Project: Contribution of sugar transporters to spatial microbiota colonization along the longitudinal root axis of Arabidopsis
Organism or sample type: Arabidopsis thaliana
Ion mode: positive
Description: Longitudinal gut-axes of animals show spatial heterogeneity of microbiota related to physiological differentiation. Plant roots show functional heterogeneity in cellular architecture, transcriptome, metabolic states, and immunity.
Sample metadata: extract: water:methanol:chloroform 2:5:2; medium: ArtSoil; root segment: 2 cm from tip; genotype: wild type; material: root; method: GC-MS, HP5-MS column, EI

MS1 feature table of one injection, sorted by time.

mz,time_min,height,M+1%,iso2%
191.998,23.60,2.9e3,-,-
192.990,23.60,4.6e3,-,-
255.014,23.61,3.0e3,-,-
250.987,23.61,2.1e3,-,-
207.156,23.61,3.5e3,-,-
269.034,23.63,2.8e3,-,-
210.026,23.64,2.0e3,-,-
192.994,23.66,4.3e3,-,-
269.036,23.69,2.6e3,-,-
192.992,23.70,4.6e3,18,-
207.156,23.72,3.6e3,-,-
343.027,23.73,3.8e3,-,-
287.268,23.74,4.4e3,-,-
288.274,23.74,4.4e3,-,-
151.145,23.74,4.4e3,16,-
197.128,23.74,3.7e3,-,-
80.055,23.74,3.1e3,-,-
233.220,23.74,3.1e3,-,-
156.089,23.74,2.9e3,-,-
183.113,23.74,2.6e3,-,-
353.314,23.74,2.5e3,-,-
195.045,23.74,2.4e3,-,-
291.207,23.74,2.3e3,-,-
179.175,23.74,2.1e3,-,-
342.320,23.74,2.1e3,-,-
173.129,23.74,1.6e4,-,-
149.129,23.74,1.6e4,17,-
203.176,23.74,1.3e4,18,-
77.035,23.74,1.2e4,-,-
123.114,23.74,1.2e4,14,-
146.105,23.74,1.2e4,-,-
155.085,23.74,1.2e4,-,-
157.098,23.74,1.1e4,-,-
85.100,23.74,1.0e4,9,-
177.160,23.74,9.3e3,17,-
189.160,23.74,9.2e3,18,-
111.115,23.74,8.9e3,11,-
355.328,23.74,8.7e3,-,-
171.114,23.74,8.4e3,-,-
134.105,23.74,8.3e3,-,-
132.089,23.74,7.9e3,-,-
329.314,23.74,7.3e3,30,-
122.105,23.74,6.7e3,-,-
259.237,23.74,6.7e3,24,-
144.089,23.74,6.4e3,-,-
214.165,23.74,6.4e3,-,-
174.136,23.74,6.4e3,-,-
229.191,23.74,6.2e3,23,-
303.298,23.74,5.3e3,28,-
227.175,23.74,5.1e3,-,-
241.190,23.74,5.0e3,-,-
94.074,23.74,5.0e3,-,-
283.235,23.74,4.9e3,-,-
274.259,23.74,4.8e3,-,-
273.252,23.74,4.6e3,-,-
169.100,23.74,4.5e3,-,-
125.130,23.74,4.5e3,15,-
136.120,23.74,4.3e3,-,-
395.360,23.74,4.3e3,-,-
231.206,23.74,4.0e3,25,-
234.229,23.74,3.5e3,-,-
302.291,23.74,3.5e3,-,-
142.075,23.74,3.0e3,-,-
181.100,23.74,3.0e3,-,-
128.060,23.74,3.0e3,-,-
103.053,23.74,2.6e3,-,-
484.402,23.74,2.6e3,-,-
116.060,23.74,2.6e3,-,-
370.353,23.74,2.6e3,34,-
235.237,23.74,2.5e3,23,-
341.314,23.74,2.4e3,-,-
182.107,23.74,2.3e3,-,-
141.068,23.74,2.3e3,-,-
289.279,23.74,2.2e3,-,-
281.211,23.74,2.1e3,-,-
254.196,23.74,2.1e3,-,-
139.144,23.74,2.1e3,-,-
485.408,23.74,2.0e3,-,-
190.167,23.74,2.0e3,-,-
213.160,23.75,1.8e4,-,-
120.091,23.75,1.7e4,-,-
67.053,23.75,1.7e4,8,-
71.084,23.75,1.5e4,6,-
117.068,23.75,1.4e4,-,-
217.191,23.75,1.3e4,19,-
215.175,23.75,1.1e4,-,-
83.084,23.75,1.0e4,-,-
175.145,23.75,1.0e4,20,-
97.099,23.75,1.0e4,11,-
148.120,23.75,1.0e4,-,-
199.144,23.75,9.8e3,-,-
201.160,23.75,8.7e3,-,-
106.074,23.75,7.5e3,-,-
354.321,23.75,7.1e3,-,-
185.129,23.75,7.0e3,-,-
137.129,23.75,7.0e3,-,-
261.252,23.75,6.9e3,25,-
247.237,23.75,6.8e3,26,-
162.135,23.75,6.7e3,-,-
158.105,23.75,6.5e3,-,-
